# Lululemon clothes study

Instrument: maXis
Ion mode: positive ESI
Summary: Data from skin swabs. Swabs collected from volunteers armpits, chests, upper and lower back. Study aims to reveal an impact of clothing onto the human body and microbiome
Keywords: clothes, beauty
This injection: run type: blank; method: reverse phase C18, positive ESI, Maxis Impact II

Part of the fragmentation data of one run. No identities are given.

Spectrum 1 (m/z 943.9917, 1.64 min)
<pre>
364.076/4
433.470/24
482.747/25
482.887/17
494.886/15
591.034/24
618.339/4
739.793/16
757.414/15
827.346/12
847.789/13
937.046/15
941.496/19
943.998/100
</pre>

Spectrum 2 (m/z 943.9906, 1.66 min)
<pre>
286.079/10
336.007/14
452.939/11
598.757/12
600.806/11
639.866/14
718.792/15
734.790/19
796.641/7
839.517/16
911.665/7
922.019/12
936.278/7
943.994/100
</pre>

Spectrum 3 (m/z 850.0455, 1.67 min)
<pre>
227.927/29
248.908/17
276.970/17
277.955/16
348.983/14
391.943/29
411.939/26
413.120/12
431.920/23
432.968/28
471.935/22
472.931/14
523.970/14
554.108/30
563.982/16
564.015/17
583.962/15
652.064/21
672.946/15
675.951/14
676.000/23
696.011/24
807.781/14
807.888/16
807.989/100
809.011/31
809.978/17
850.052/43
</pre>

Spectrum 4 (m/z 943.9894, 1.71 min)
<pre>
442.522/6
484.753/19
546.953/13
595.136/20
674.677/19
699.714/5
742.133/12
790.021/35
799.813/29
826.136/24
893.256/5
921.999/18
940.993/17
943.990/100
</pre>

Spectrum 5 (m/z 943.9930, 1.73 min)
<pre>
336.836/21
353.121/11
365.929/16
383.011/14
383.105/12
401.915/14
566.950/9
799.903/10
808.935/10
823.351/13
890.722/13
908.576/8
924.583/8
943.992/100
</pre>

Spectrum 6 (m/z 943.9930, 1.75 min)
<pre>
225.032/13
274.850/20
414.976/8
558.269/4
560.907/7
680.900/6
728.789/18
751.724/8
940.970/10
943.992/100
</pre>

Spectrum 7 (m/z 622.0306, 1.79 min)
<pre>
245.936/18
248.921/20
249.934/18
252.028/21
269.935/27
288.935/13
294.920/15
332.261/22
332.944/12
335.011/17
337.842/14
338.864/16
349.955/15
351.955/19
393.971/12
407.432/5
540.013/19
558.029/13
622.025/100
</pre>

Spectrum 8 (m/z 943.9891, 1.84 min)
<pre>
132.882/3
207.060/10
362.023/8
402.995/13
451.482/11
524.977/7
555.022/18
605.868/8
636.943/7
657.864/14
676.417/7
922.025/8
925.317/6
943.997/100
</pre>

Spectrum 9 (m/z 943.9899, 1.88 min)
<pre>
269.057/25
385.147/11
485.912/12
555.910/10
560.790/17
567.763/12
590.792/12
658.079/18
673.370/4
694.788/10
780.452/15
940.969/19
943.996/100
</pre>

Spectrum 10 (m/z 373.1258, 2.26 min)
<pre>
173.079/23
181.090/23
194.129/16
205.087/27
215.135/17
275.114/25
305.329/14
307.829/5
317.045/18
319.112/18
328.981/25
329.096/13
373.124/100
</pre>

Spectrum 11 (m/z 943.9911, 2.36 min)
<pre>
280.975/4
345.103/12
369.121/9
395.149/19
427.343/4
467.020/15
467.227/13
480.479/22
495.223/21
507.485/24
551.009/13
577.163/10
695.901/9
712.542/11
723.958/12
763.063/14
780.201/15
787.237/19
817.750/7
930.255/5
942.228/7
943.990/100
</pre>

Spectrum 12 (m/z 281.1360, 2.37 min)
<pre>
137.118/17
169.050/22
205.096/22
263.099/15
263.914/22
265.151/25
268.061/24
281.134/100
</pre>
